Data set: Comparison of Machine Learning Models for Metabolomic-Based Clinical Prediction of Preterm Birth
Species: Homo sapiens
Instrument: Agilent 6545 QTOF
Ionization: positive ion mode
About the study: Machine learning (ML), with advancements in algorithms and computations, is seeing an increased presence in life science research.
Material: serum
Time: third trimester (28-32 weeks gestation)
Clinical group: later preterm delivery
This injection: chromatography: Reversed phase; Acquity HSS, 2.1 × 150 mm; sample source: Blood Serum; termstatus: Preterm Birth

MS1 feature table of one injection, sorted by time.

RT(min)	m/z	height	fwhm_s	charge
3.71	265.190	6.6e2	2	-
3.72	300.202	1.1e3	3	-
3.72	283.174	8.3e2	3	-
3.72	161.063	8.0e2	3	-
3.72	90.976	5.3e2	18	-
3.72	293.190	4.6e2	3	-
3.72	195.099	3.4e3	7	1
3.72	245.045	1.7e3	3	-
3.72	112.076	7.0e2	3	-
3.72	272.120	6.4e2	7	-
3.72	99.080	4.7e2	3	-
3.73	102.091	3.1e3	4	-
3.73	225.044	2.8e3	4	-
3.73	163.073	2.4e3	4	-
3.73	81.017	1.6e3	4	-
3.73	130.030	1.2e3	4	-
3.73	142.054	1.0e3	3	-
3.73	102.032	1.0e3	3	-
3.73	156.138	7.3e2	4	-
3.73	297.093	7.2e2	6	-
3.73	127.041	6.9e2	4	-
3.73	206.088	6.6e2	2	-
3.73	521.295	5.2e2	4	-
3.73	122.045	2.5e3	3	-
3.73	131.049	1.9e3	4	-
3.73	335.157	1.3e3	4	-
3.73	136.046	1.2e3	3	-
3.73	110.535	1.2e3	4	-
3.73	180.578	9.3e2	2	-
3.73	109.517	6.4e2	4	-
3.73	160.064	6.3e2	2	-
3.73	182.073	4.9e2	2	-
3.74	187.096	1.2e3	7	-
3.74	151.076	1.1e3	4	-
3.74	133.539	8.2e2	6	-
3.74	243.054	6.7e2	3	-
3.74	192.073	5.8e2	2	-
3.74	335.101	5.5e2	3	-
3.74	168.054	5.1e2	4	-
3.75	169.086	1.8e3	4	-
3.75	249.071	1.4e3	5	-
3.75	90.022	4.8e2	2	-
3.75	333.177	6.6e2	6	-
3.75	142.544	5.7e2	6	-
3.76	653.361	2.9e3	3	-
3.76	249.157	1.4e3	3	-
3.76	159.113	1.2e3	3	-
3.76	252.134	1.1e3	3	-
3.76	365.177	9.7e2	6	-
3.77	352.222	1.5e3	3	-
3.77	330.178	2.9e3	3	1
3.77	239.138	2.1e3	3	-
3.78	245.099	1.8e3	4	-
3.78	499.251	6.6e2	4	-
3.78	277.095	4.6e2	2	-
3.78	319.135	2.2e3	4	-
3.78	140.107	1.9e3	3	-
3.78	155.107	5.2e2	3	-
3.79	343.031	1.0e3	3	-
3.80	185.079	2.4e3	3	-
3.80	211.144	6.1e2	3	-
3.80	318.178	4.6e2	3	-
3.80	388.183	1.6e3	5	-
3.80	168.101	1.6e3	3	-
3.80	520.261	8.2e2	6	-
3.80	492.266	5.6e2	12	-
3.80	236.089	4.8e2	3	-
3.80	393.198	4.6e2	7	-
3.80	548.294	4.6e2	7	-
3.81	432.209	1.4e3	3	-
3.81	193.084	1.0e3	6	-
3.81	804.433	9.1e2	3	1
3.81	461.274	5.5e2	19	-
3.81	432.239	5.3e2	13	-
3.81	171.113	2.2e3	4	-
3.81	335.066	2.1e3	3	1
3.81	617.314	1.8e3	6	-
3.81	144.102	1.5e3	4	-
3.81	379.184	9.3e2	5	-
3.81	283.114	8.4e2	4	-
3.82	221.078	3.0e3	4	-
3.82	448.240	2.8e3	9	1
3.82	205.084	2.0e3	3	-
3.82	556.309	1.7e3	7	-
3.82	313.085	1.3e3	3	-
3.82	344.157	1.3e3	4	-
3.82	125.107	9.9e2	3	-
3.82	410.227	8.8e2	3	-
3.82	156.102	6.3e2	5	-
3.82	158.154	2.3e3	3	-
3.82	174.058	1.3e3	4	-
3.82	590.322	1.3e3	20	1
3.82	472.219	6.7e2	3	2
3.82	905.482	6.0e2	3	-
3.82	142.032	5.8e2	4	-
3.82	475.226	4.8e2	2	-
3.83	315.147	1.7e3	4	3
3.83	464.235	1.5e3	3	2
3.83	294.132	9.0e2	5	-
3.83	243.083	7.8e2	6	-
